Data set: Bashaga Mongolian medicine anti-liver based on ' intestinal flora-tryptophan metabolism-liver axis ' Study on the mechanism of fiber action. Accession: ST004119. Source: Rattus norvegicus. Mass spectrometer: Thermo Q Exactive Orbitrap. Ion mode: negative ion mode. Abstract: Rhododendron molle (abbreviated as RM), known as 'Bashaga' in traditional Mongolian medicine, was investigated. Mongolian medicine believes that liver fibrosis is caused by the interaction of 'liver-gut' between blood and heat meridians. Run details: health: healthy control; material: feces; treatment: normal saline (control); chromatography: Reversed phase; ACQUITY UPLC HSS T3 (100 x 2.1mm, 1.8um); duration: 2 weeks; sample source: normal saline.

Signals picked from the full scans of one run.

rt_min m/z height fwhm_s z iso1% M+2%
0.88 146.9376 4.9e5 56 - - -
0.92 241.8988 4.5e5 52 - - -
0.96 209.9485 9.3e6 6 1 12 14
0.96 134.8936 9.0e5 8 - - -
0.99 306.9392 8.4e6 8 1 24 25
0.99 130.9824 2.9e6 8 1 15 15
0.99 192.9581 2.6e6 10 - - -
0.99 278.9442 1.1e6 8 1 26 26
0.99 275.9060 1.1e6 12 - - -
0.99 389.8868 4.4e5 8 - - -
1.02 272.9590 6.8e7 10 1 28 27
1.02 289.9491 3.1e7 10 1 26 28
1.02 386.9394 2.0e7 8 - - -
1.02 402.9168 1.0e7 8 1 25 26
1.02 288.9365 9.8e6 10 1 11 13
1.02 387.9405 8.8e6 8 - - -
1.02 388.9366 8.7e6 8 1 29 10
1.02 500.9198 5.2e6 8 - - -
1.02 516.8971 4.7e6 8 1 44 37
1.02 472.9247 4.5e6 8 - - -
1.02 261.9541 3.7e6 12 1 25 24
1.02 502.9176 3.2e6 8 1 48 19
1.02 501.9210 2.8e6 8 - - -
1.02 474.9225 2.8e6 8 1 49 22
1.02 473.9259 2.6e6 8 - - -
1.02 426.9190 2.3e6 8 - - -
1.02 403.9296 2.0e6 8 1 36 47
1.02 358.9445 1.8e6 8 - - -
1.02 262.9301 1.8e6 10 1 28 48
1.02 305.9266 1.7e6 10 1 9 9
1.02 428.9164 1.4e6 8 1 37 -
1.02 488.9024 1.3e6 8 - - -
1.02 602.8826 1.2e6 8 - - -
1.02 276.9539 1.2e6 10 - - -
1.02 427.9200 1.1e6 8 - - -
1.02 419.9072 1.0e6 8 1 31 -
1.02 359.9454 1.0e6 8 - - -
1.02 588.9033 1.0e6 8 - - -
1.02 586.9052 9.6e5 8 - - -
1.02 532.8747 9.5e5 8 - - -
1.02 360.9414 8.4e5 8 1 23 -
1.02 146.9602 7.7e5 12 - - -
1.02 270.9435 6.8e5 8 - - -
1.02 279.9204 6.4e5 8 1 26 62
1.02 512.9045 5.9e5 8 - - -
1.02 293.9441 5.7e5 8 - - -
1.02 490.9002 5.4e5 8 - - -
1.06 158.9776 1.8e7 15 1 2 14
1.06 244.9638 8.0e6 10 1 25 28
1.06 175.9678 4.5e6 10 1 9 12
1.06 174.9552 3.3e6 12 1 4 -
1.06 159.9783 2.1e6 15 1 14 4
1.06 114.9875 1.5e6 12 1 14 16
1.09 115.9195 4.5e6 8 - - -
1.09 132.9223 1.4e6 6 - - -
1.09 207.9307 1.0e6 11 - - -
1.09 235.9259 8.4e5 13 - - -
1.09 470.9026 6.6e5 8 - - -
1.09 259.0786 6.0e5 8 - - -
1.09 116.9196 5.6e5 11 - - -
1.09 197.9017 4.2e5 17 - - -
1.13 242.9396 5.0e6 6 1 12 22
1.13 226.9656 4.5e6 6 - - -
1.13 326.9013 4.4e6 6 - - -
1.13 410.8629 3.6e6 6 - - -
1.13 394.8887 3.1e6 6 - - -
1.13 310.9274 2.7e6 6 - - -
1.13 412.8605 1.2e6 6 1 15 12
1.13 328.8989 1.0e6 6 - - -
1.13 508.8695 7.0e5 8 - - -
1.13 526.8416 4.4e5 13 - - -
1.16 128.9585 3.7e6 8 - - -
1.16 112.9844 2.7e6 8 - - -
1.16 264.9345 5.8e5 11 - - -
1.16 343.8916 5.0e5 8 - - -
1.20 129.9747 6.8e5 8 - - -
1.20 154.0613 5.5e5 11 - - -
1.20 173.1036 4.4e5 11 - - -
1.23 118.0498 9.4e5 6 - - -
1.23 104.0341 5.8e5 6 - - -
1.27 132.0291 1.2e6 10 - - -
1.27 145.0609 4.4e5 10 - - -
1.30 197.8073 2.7e7 8 1 2 48
1.30 215.0323 2.6e7 10 1 6 34
1.30 195.8104 2.2e7 8 1 2 -
1.30 146.0448 1.8e7 10 1 5 1
1.30 160.8410 4.2e6 10 - - -
1.30 162.8381 3.8e6 10 - - -
1.30 134.8935 2.9e6 8 - - -
1.30 201.8014 2.8e6 8 - - -
1.30 226.0387 2.5e6 8 1 6 5
1.30 214.0481 2.4e6 10 1 6 -
1.30 424.0316 2.3e6 6 - - -
1.30 128.0342 2.3e6 10 - - -
1.30 303.9210 1.7e6 12 - - -
1.30 193.8149 1.2e6 8 - - -
1.30 164.8352 1.0e6 10 - - -
1.30 136.8905 9.3e5 14 - - -
1.30 260.0347 6.4e5 10 - - -
1.30 257.8191 4.9e5 10 - - -
1.30 241.0116 4.6e5 10 - - -
1.30 255.8222 4.3e5 12 - - -
1.34 193.0347 1.2e7 8 1 6 -
1.34 195.0504 5.4e6 8 - - -
1.34 131.0815 4.8e6 8 - - -
1.34 174.0875 4.7e6 8 - - -
1.34 245.0430 4.4e6 8 - - -
1.34 278.9813 3.5e6 6 - - -
1.34 225.0071 2.1e6 14 1 7 -
1.34 243.0178 1.8e6 10 - - -
1.34 324.0936 1.8e6 8 1 13 -
1.34 213.0069 1.6e6 10 - - -
1.34 155.0010 1.5e6 6 - - -
1.34 182.9961 1.4e6 8 - - -
1.34 113.0231 1.2e6 8 - - -
1.34 207.8361 8.0e5 8 - - -
1.34 196.0278 8.0e5 8 - - -
1.34 235.9416 7.9e5 8 - - -
1.34 315.0141 7.6e5 8 - - -
1.34 394.0206 7.6e5 8 - - -
1.34 205.8391 6.8e5 10 - - -
1.34 222.9914 6.8e5 12 - - -
1.34 267.9444 6.7e5 12 - - -
1.34 259.0129 6.7e5 10 - - -
1.34 225.0612 6.5e5 12 - - -
1.34 247.0403 6.5e5 8 - - -
1.34 180.0328 4.9e5 8 - - -
1.34 185.0118 4.6e5 8 - - -
1.34 157.0132 4.6e5 10 - - -
1.34 270.9108 4.5e5 8 - - -
1.34 381.0860 4.4e5 12 - - -
1.34 182.0121 4.3e5 8 - - -
1.37 256.0593 4.6e6 6 1 9 31
1.37 175.0240 2.3e6 14 1 7 -
1.37 347.0751 2.1e6 8 - - -
1.37 237.0613 8.6e5 19 - - -
1.37 211.0007 8.3e5 8 - - -
1.37 131.0339 7.6e5 19 - - -
1.37 241.0022 6.7e5 19 - - -
1.37 349.0718 6.1e5 6 - - -
1.37 138.9696 4.5e5 8 - - -
1.41 377.0857 5.3e7 8 1 13 31
1.41 437.0971 2.8e6 6 1 14 -
1.41 197.0119 2.7e6 10 - - -
1.41 273.9105 2.5e6 8 - - -
1.41 227.0227 2.2e6 12 1 5 -
1.41 275.9074 1.5e6 8 - - -
1.41 465.9739 9.6e5 6 - - -
1.41 341.8946 7.7e5 10 - - -
1.41 179.0012 6.9e5 6 - - -
1.41 153.8676 5.8e5 17 - - -
1.41 309.8872 5.1e5 8 - - -
1.41 311.8844 5.0e5 6 - - -
1.44 341.1090 1.8e7 13 1 13 3
1.44 404.1046 1.8e7 15 1 14 3
1.44 161.0446 1.4e7 13 1 6 -
1.44 387.1146 1.3e7 13 1 14 4
1.44 116.9274 7.1e6 132 - - -
1.44 179.0553 7.0e6 15 1 6 1
1.44 221.0663 5.5e6 13 1 10 -
1.44 683.2250 5.4e6 6 1 28 7
1.44 308.0988 4.4e6 8 1 13 -
1.44 459.0450 2.9e6 10 - - -
1.44 736.1366 2.9e6 8 1 32 -
1.44 488.1624 2.6e6 8 1 19 -
1.44 431.1043 2.4e6 10 1 15 -
1.44 516.2048 2.2e6 6 - - -
1.44 484.0159 2.2e6 10 1 15 -
1.44 101.0231 2.1e6 13 1 3 -
1.44 439.0755 2.1e6 8 1 13 -
1.44 281.0879 1.7e6 13 1 11 -
1.44 441.0341 1.5e6 13 1 23 8
1.44 263.0773 1.4e6 13 1 11 -
1.44 119.0338 1.3e6 15 - - -
1.44 143.0340 1.3e6 10 - - -
1.44 139.0060 1.2e6 8 - - -
1.44 209.0120 9.8e5 8 - - -
1.44 535.1518 9.3e5 8 - - -
1.44 117.9275 8.0e5 130 - - -
1.44 481.1234 7.9e5 6 - - -
1.44 149.0446 7.8e5 15 - - -
1.44 517.1413 7.8e5 10 1 26 -
1.44 467.9705 6.0e5 6 - - -
1.44 650.2151 5.7e5 8 - - -
1.47 527.1385 3.5e6 8 - - -
1.47 185.0213 2.9e6 10 1 4 -
1.47 447.1357 2.8e6 6 - - -
1.47 266.0883 5.2e5 13 - - -
1.47 181.0168 4.3e5 10 - - -
1.51 549.1676 7.8e6 11 1 21 6
1.51 503.1622 5.3e6 11 1 21 5
1.51 539.1388 2.4e6 13 1 27 28
1.51 665.2146 1.5e6 13 1 30 6
1.51 621.0975 1.2e6 11 1 27 -
1.51 519.1571 9.6e5 11 1 20 -
1.51 417.1253 8.8e5 8 - - -
1.51 711.2202 7.3e5 9 1 26 -
1.51 357.1041 7.0e5 13 1 15 -
1.51 311.0987 6.7e5 11 1 12 -
1.51 383.1197 6.1e5 11 1 20 -
1.51 601.1289 5.9e5 9 1 23 -
1.51 579.1782 5.9e5 13 1 19 -
1.51 489.1465 5.5e5 9 1 24 -
1.51 827.2676 5.5e5 13 1 25 -
1.51 425.1304 5.2e5 9 - - -
1.51 194.9963 5.2e5 19 - - -
1.51 593.1574 5.1e5 9 1 19 -
1.51 428.1409 4.8e5 11 1 17 -
1.51 483.0996 4.6e5 9 1 25 -
1.51 440.0259 4.3e5 15 - - -
1.54 566.1575 4.2e6 11 1 20 6
1.54 283.0784 1.4e6 13 1 8 -
1.54 177.0397 1.0e6 15 1 6 -
1.54 483.1357 9.3e5 11 1 21 -
1.54 217.0826 8.9e5 9 - - -
1.54 235.0457 8.8e5 9 - - -
1.54 445.1316 8.1e5 13 1 22 -
1.54 374.0942 5.8e5 13 - - -
1.54 728.2102 4.3e5 13 1 22 -
1.65 241.8988 5.2e5 30 - - -
1.65 214.8796 4.3e5 33 - - -
1.80 243.8993 2.3e6 28 - - -
1.80 245.8947 8.7e5 28 1 4 14
1.84 133.0132 8.3e5 20 1 5 -
1.87 146.9376 5.0e5 52 - - -
1.91 483.1359 5.8e5 13 1 19 -
1.94 197.8074 1.2e6 30 1 3 -
1.94 222.8296 1.0e6 28 - - -
1.94 195.8103 9.7e5 30 - - -
1.94 224.8266 9.6e5 28 1 2 32
1.94 249.8488 6.2e5 26 - - -
1.98 146.0449 5.9e5 17 1 6 -
2.12 134.0462 3.4e6 11 1 5 -
2.12 145.0133 2.1e6 11 1 7 -
2.12 399.1146 1.3e6 11 1 15 3
2.12 206.9964 6.8e5 13 - - -
2.12 227.9365 5.8e5 9 - - -
2.12 202.0287 4.6e5 9 - - -
2.16 243.0622 9.0e5 8 1 10 -
2.16 299.9580 4.4e5 8 - - -
2.19 111.0188 2.2e6 11 1 4 -
2.27 122.0236 8.8e5 11 1 9 -
2.27 174.0400 7.9e5 13 1 7 -
2.30 115.9195 1.2e6 113 - - -
2.34 243.8992 2.0e6 11 - - -
2.34 197.8074 9.5e5 9 - - -
2.34 222.8296 7.8e5 11 - - -
2.34 195.8103 7.6e5 9 - - -
2.34 224.8266 7.6e5 9 - - -
2.34 235.9259 5.8e5 21 - - -
2.34 207.9307 5.5e5 50 - - -
2.34 249.8488 5.3e5 9 - - -
2.34 199.8044 4.6e5 9 - - -
2.41 147.0289 1.3e6 13 1 6 -
2.44 151.0252 1.4e7 8 1 5 1
2.44 135.0302 5.4e6 8 1 4 -
2.44 290.0884 2.1e6 10 1 11 -
2.44 158.0450 2.0e6 13 - - -
2.44 191.0013 1.4e6 8 - - -
2.44 167.0202 1.1e6 6 - - -
2.44 250.9514 8.6e5 8 - - -
2.44 257.1143 7.6e5 8 - - -
2.44 355.1248 6.9e5 15 - - -
2.48 128.0342 1.2e6 8 - - -
2.48 245.0124 9.4e5 10 - - -
2.48 619.1728 8.5e5 10 1 25 -
2.48 198.0402 8.2e5 10 - - -
2.48 457.1202 8.0e5 10 1 17 -
2.48 160.0606 5.5e5 10 - - -
2.48 172.0607 4.5e5 12 - - -
2.51 188.0558 4.9e6 10 1 8 -
2.51 206.9964 4.8e6 10 1 7 4
2.51 495.1839 3.4e6 8 1 22 -
2.51 292.1041 2.2e6 10 1 11 -
2.51 392.0294 9.4e5 10 1 22 -
2.51 245.1142 8.8e5 12 1 10 -
2.51 222.9915 8.8e5 8 - - -
2.51 264.0185 8.3e5 12 - - -
2.51 287.9819 4.8e5 10 - - -
2.55 117.0182 4.1e6 8 1 5 -
2.55 251.0786 3.6e6 8 - - -
2.55 227.0671 8.4e5 10 - - -
2.55 267.0737 7.3e5 11 - - -
2.55 259.1301 6.7e5 11 - - -
2.55 266.0896 6.4e5 8 - - -
2.55 142.0500 5.3e5 13 - - -
2.55 216.9441 4.9e5 8 - - -
2.55 601.1622 4.6e5 8 - - -
2.58 182.0452 1.4e7 8 1 9 -
2.58 138.0551 4.3e6 8 - - -
2.58 226.0355 1.2e6 11 1 10 -
2.58 379.1072 4.6e5 8 - - -
2.62 477.1727 1.7e6 8 1 19 -
2.65 241.0830 1.5e6 8 1 10 -
2.65 202.0717 8.0e5 11 - - -
2.65 377.0916 6.6e5 17 1 19 -
2.65 287.0888 5.1e5 8 - - -
2.65 540.1688 4.7e5 8 - - -
2.69 147.0654 7.3e5 13 - - -
2.72 131.0340 4.1e6 9 - - -
2.72 222.0406 3.2e6 11 1 10 -
2.72 307.0861 1.1e6 11 1 12 -
2.72 232.0284 6.9e5 11 - - -
2.72 162.0189 5.9e5 11 - - -
2.72 274.0937 5.2e5 11 - - -
2.76 218.1032 4.2e6 9 1 9 -
2.76 183.0293 7.1e5 9 - - -
2.76 318.0289 4.9e5 9 - - -
2.80 231.0873 4.9e5 19 1 12 -
2.80 189.0763 4.6e5 11 - - -
2.80 233.1029 4.4e5 13 - - -
2.83 160.0396 2.0e6 11 - - -
2.83 198.0404 1.5e6 9 1 9 -
2.83 162.0553 9.8e5 9 - - -
2.83 269.1510 6.7e5 9 - - -
2.83 156.0658 5.2e5 9 - - -
2.83 204.0298 4.5e5 9 - - -
2.83 124.0394 4.3e5 11 - - -
2.87 206.0455 6.6e6 9 1 11 -
2.87 259.1301 6.4e5 9 - - -
2.87 229.1557 5.0e5 11 1 10 -
2.90 184.0609 1.9e6 9 - - -
2.90 115.0390 1.3e6 9 - - -
2.94 145.0487 5.2e5 15 - - -
2.94 323.1615 5.0e5 9 - - -
2.94 239.1037 4.9e5 11 - - -
2.97 278.0672 6.8e5 13 - - -
3.01 181.0499 1.2e6 11 - - -
3.01 303.1451 6.3e5 17 1 16 -
3.01 469.0811 5.4e5 8 - - -
3.05 144.0445 5.8e6 11 - - -
3.05 137.0597 9.8e5 8 - - -
3.05 271.1190 8.3e5 11 - - -
3.05 291.1274 7.5e5 8 - - -
3.08 206.0453 1.1e8 11 1 11 1
3.08 162.0551 2.7e7 8 1 9 -
3.08 160.0395 8.0e6 8 1 10 -
3.08 305.9712 5.4e6 8 1 13 -
3.08 117.0545 4.8e6 8 - - -
3.08 188.0346 3.9e6 11 1 11 -
3.08 269.0416 2.7e6 8 1 14 17
3.08 435.0811 1.4e6 6 - - -
3.08 413.0993 1.1e6 6 - - -
3.08 303.0910 7.5e5 21 1 13 -
3.08 307.0860 6.3e5 13 - - -
3.08 361.0954 6.1e5 11 - - -
3.08 176.0345 4.8e5 15 - - -
3.08 257.1031 4.3e5 26 - - -
3.08 287.9607 4.3e5 8 - - -
3.12 397.1870 1.1e6 13 1 23 -
3.12 359.0808 8.9e5 11 1 18 -
3.12 175.0604 8.0e5 8 - - -
3.12 333.1348 7.2e5 8 - - -
3.12 377.1247 5.9e5 11 - - -
3.12 319.0858 5.7e5 8 - - -
3.12 309.1017 4.9e5 15 - - -
3.12 305.1066 4.5e5 25 - - -
3.15 259.1551 2.7e6 9 1 14 -
3.15 255.0874 5.4e5 13 - - -
3.19 285.1709 1.5e7 9 1 17 1
3.19 331.1189 2.6e6 9 1 20 -
3.19 379.1765 6.2e5 9 1 24 -
3.22 287.1865 8.5e6 6 1 14 -
3.22 195.0656 3.5e6 11 - - -
3.22 635.2722 1.8e6 8 1 39 13
3.22 177.0549 1.1e6 8 - - -
3.22 259.1187 8.2e5 17 1 13 -
3.22 220.0611 5.8e5 8 - - -
3.22 133.0648 5.6e5 8 - - -
3.26 243.1236 2.2e7 8 1 13 -
3.26 229.1442 1.2e7 8 1 13 -
3.26 165.0184 4.5e6 8 1 7 -
3.26 121.0283 1.1e6 17 - - -
3.26 343.0490 5.6e5 11 - - -
3.29 185.0270 9.7e6 9 1 10 -
3.29 144.0445 7.9e6 11 1 9 -
3.29 361.2234 3.0e6 17 1 19 -
3.29 201.1126 1.4e6 11 - - -
3.29 375.1087 7.2e5 9 - - -
3.29 215.0921 5.2e5 30 - - -
3.29 261.1344 4.4e5 13 - - -
3.33 146.0601 6.8e6 11 1 9 -
3.33 134.8936 1.5e6 49 - - -
3.33 217.1077 1.1e6 15 1 11 -
3.33 224.0925 1.1e6 11 - - -
3.33 740.4928 9.1e5 9 1 35 -
3.33 836.5865 7.9e5 9 - - -
3.33 723.5022 7.1e5 9 1 57 -
3.33 479.1496 6.9e5 11 - - -
3.33 466.2924 6.5e5 13 1 35 -
3.33 307.0859 6.3e5 11 - - -
3.33 853.5767 6.1e5 9 1 57 -
3.33 307.1223 6.0e5 9 - - -
3.33 289.9763 5.3e5 9 - - -
3.33 136.8906 4.4e5 49 - - -
3.33 285.1345 4.3e5 30 - - -
3.36 241.1080 2.3e7 9 1 13 1
3.36 190.0503 1.4e7 9 1 10 -
3.36 209.0450 5.1e6 9 1 9 -
3.36 227.1286 5.0e6 11 1 13 -
